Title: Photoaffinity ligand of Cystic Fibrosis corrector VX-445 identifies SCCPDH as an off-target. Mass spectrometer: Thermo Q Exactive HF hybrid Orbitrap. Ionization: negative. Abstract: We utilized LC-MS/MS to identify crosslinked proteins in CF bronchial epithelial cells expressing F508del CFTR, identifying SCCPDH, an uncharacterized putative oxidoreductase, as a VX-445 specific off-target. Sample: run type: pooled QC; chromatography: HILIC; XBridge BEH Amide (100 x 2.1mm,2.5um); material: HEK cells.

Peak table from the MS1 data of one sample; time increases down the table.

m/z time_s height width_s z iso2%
407.193 83 2.3e4 5 - -
267.008 83 1.9e4 22 - -
155.071 83 2.1e4 6 - -
174.998 83 1.6e4 43 - -
100.933 83 1.2e5 16 - -
201.113 83 5.1e4 4 - -
213.015 83 2.8e4 4 - -
233.004 83 2.7e4 125 - -
273.135 83 2.0e4 5 - -
391.198 83 2.0e4 6 - -
227.092 83 1.7e4 4 - -
345.156 83 3.7e4 5 - -
533.026 83 1.6e4 10 - -
243.180 84 5.6e4 4 - -
505.012 84 3.5e4 10 1 -
259.119 84 2.8e4 6 - -
317.161 84 2.4e4 5 - -
419.193 84 2.9e4 6 - -
289.130 84 2.7e4 5 - -
317.124 84 3.0e4 4 - -
493.230 84 2.0e4 7 - -
391.162 84 1.7e4 5 - -
118.923 84 1.7e4 10 - -
87.009 84 3.2e4 27 - -
372.993 85 1.6e4 59 - -
228.160 85 5.5e4 4 - -
194.905 85 1.9e4 12 - -
135.970 85 1.8e4 4 - -
129.055 86 3.7e4 5 - -
159.102 86 2.2e4 5 - -
302.985 86 4.5e4 8 - -
178.880 86 2.8e4 3 - -
236.096 87 2.7e4 4 - -
155.874 87 5.8e4 4 - -
214.145 87 5.2e4 4 - -
348.992 87 4.1e4 6 - -
301.013 87 2.1e4 9 - -
171.066 88 3.0e4 6 - -
173.081 88 1.2e5 4 1 -
157.871 88 3.1e4 4 - -
185.082 88 3.2e4 8 - -
240.911 88 2.6e4 27 - -
215.092 89 2.9e4 4 - -
436.971 89 1.9e4 6 - -
271.013 90 3.8e4 4 - -
226.007 90 9.1e4 4 1 -
740.549 90 5.7e4 4 1 -
278.995 91 7.8e4 3 - -
227.004 91 6.4e4 4 - -
306.014 91 2.6e4 3 - -
430.995 91 2.5e4 7 - -
157.086 91 2.0e4 9 - -
354.992 91 1.8e4 2 - -
159.066 91 9.5e4 4 - -
289.024 91 8.9e4 4 1 -
301.005 91 7.0e4 4 1 -
243.018 91 4.8e4 4 - -
167.020 91 4.0e4 4 - -
367.883 91 1.6e4 4 - -
377.004 91 4.9e4 8 1 -
280.993 91 3.3e4 3 - -
115.039 91 2.1e4 5 - -
213.025 92 7.6e4 4 - -
208.073 92 1.9e4 19 - -
357.011 92 1.2e5 2 1 -
371.060 92 2.9e4 4 - -
201.077 92 2.1e4 12 - -
433.010 93 8.8e4 3 1 -
449.006 93 3.4e4 60 - -
405.000 93 2.2e4 56 - -
776.547 93 3.4e4 10 1 -
509.007 93 8.0e4 3 1 30
186.113 93 4.0e4 3 - -
248.960 93 3.1e4 3 - -
299.919 93 2.6e4 4 - -
226.978 93 2.1e4 2 - -
126.904 93 1.1e5 4 - -
316.739 94 2.3e4 2 - -
197.963 94 1.7e4 4 - -
224.803 94 6.9e4 3 - -
226.801 94 4.2e4 3 - -
143.071 94 2.8e4 8 - -
137.024 94 9.4e4 5 - -
362.952 94 2.2e4 4 - -
802.563 94 1.7e4 12 - -
207.012 95 6.3e4 4 - -
159.007 95 2.2e4 30 - -
106.041 95 1.0e5 1 - -
93.035 95 4.1e4 5 - -
145.050 95 8.1e4 5 - -
173.926 96 2.2e4 21 - -
220.984 97 1.8e4 28 - -
146.965 97 2.3e4 11 - -
164.836 98 3.2e4 13 - -
177.903 98 1.9e4 14 - -
127.001 98 2.2e4 11 - -
121.029 99 2.3e4 7 - -
797.607 99 1.9e4 14 1 -
165.019 100 5.4e4 6 - -
830.594 100 1.8e4 13 - -
804.579 100 3.8e4 17 - -
716.525 100 2.1e4 7 - -
159.066 100 1.1e5 4 - -
101.024 100 3.5e4 5 - -
131.071 100 3.4e4 10 - -
97.066 101 7.9e4 4 - -
117.055 101 5.3e4 5 - -
805.582 101 2.0e4 15 - -
144.041 101 1.8e4 19 - -
293.005 101 1.6e4 24 - -
106.041 102 1.4e5 2 - -
742.542 102 1.8e4 7 1 -
245.103 103 4.2e4 5 - -
164.035 103 3.0e4 4 - -
71.014 103 1.7e4 4 - -
140.985 103 1.9e4 53 - -
223.020 104 2.1e4 47 - -
199.170 104 1.9e4 4 - -
391.290 104 2.2e4 5 - -
199.007 104 3.8e4 5 - -
73.029 104 2.3e4 4 - -
107.036 104 2.1e4 2 - -
243.078 105 3.1e4 4 - -
103.040 105 1.7e5 4 1 -
145.051 106 3.5e4 5 - -
146.057 106 5.0e4 4 - -
171.012 106 4.9e4 5 - -
187.061 107 3.3e4 5 - -
245.105 107 1.9e4 1 - -
302.985 107 1.1e5 5 1 13
131.034 107 1.0e5 6 - -
129.019 107 4.8e4 4 - -
356.972 107 4.8e4 4 - -
506.289 107 5.2e4 5 1 -
384.994 107 2.8e4 45 - -
503.195 107 2.2e4 5 - -
480.993 107 1.9e4 12 - -
445.861 107 1.9e4 4 - -
83.025 107 8.3e4 4 - -
417.000 107 3.1e4 67 - -
347.015 107 2.5e4 22 - -
528.274 107 2.0e4 5 - -
285.017 107 1.7e4 43 - -
307.112 108 8.7e4 6 1 -
383.991 108 2.4e4 5 - -
358.969 108 2.2e4 4 - -
409.884 108 2.4e4 3 - -
284.999 108 3.0e4 53 - -
247.098 108 3.0e4 3 - -
267.010 108 2.9e4 8 - -
459.011 108 2.9e4 12 - -
514.181 108 2.2e4 5 - -
492.199 108 8.6e4 4 - -
291.099 108 7.4e4 5 - -
267.076 108 4.9e4 7 - -
283.067 108 2.4e4 5 - -
132.990 108 2.0e4 42 - -
237.000 108 1.6e4 24 - -
106.041 109 1.2e5 2 - -
232.931 109 2.6e4 20 - -
331.022 109 2.5e4 16 - -
391.023 109 2.9e4 7 - -
308.089 109 1.8e4 5 - -
415.003 109 3.0e4 40 - -
202.087 109 2.2e4 4 - -
313.081 109 8.7e4 8 - -
513.176 109 6.9e4 4 - -
281.070 109 6.6e4 5 1 -
345.018 109 6.0e4 6 - -
115.003 109 4.0e4 5 - -
490.188 109 3.3e4 3 - -
432.028 109 2.3e4 4 - -
493.190 109 2.1e4 3 - -
303.052 109 1.9e4 6 - -
363.028 109 1.7e4 45 - -
299.016 110 2.5e4 35 - -
82.954 110 3.0e4 4 - -
106.041 111 8.7e4 1 - -
280.974 111 2.7e4 6 - -
192.066 112 1.6e5 5 1 -
117.055 113 6.2e4 10 - -
202.108 113 7.9e4 6 - -
226.987 113 4.8e4 7 - -
106.041 113 1.3e5 1 - -
160.841 115 1.1e5 10 - -
106.040 115 1.1e5 1 - -
162.839 116 1.1e5 10 - -
164.836 116 3.7e4 10 - -
353.049 116 1.5e5 10 - -
106.041 117 1.5e5 1 - -
117.022 117 3.4e4 4 - -
354.053 117 3.2e4 10 - -
206.988 117 3.8e4 7 - -
279.010 117 3.8e4 4 - -
185.006 117 3.3e4 5 - -
199.941 118 2.4e4 5 - -
236.979 118 1.8e4 6 - -
165.019 118 2.6e4 4 - -
257.028 118 1.7e5 3 1 -
206.915 118 5.3e4 4 - -
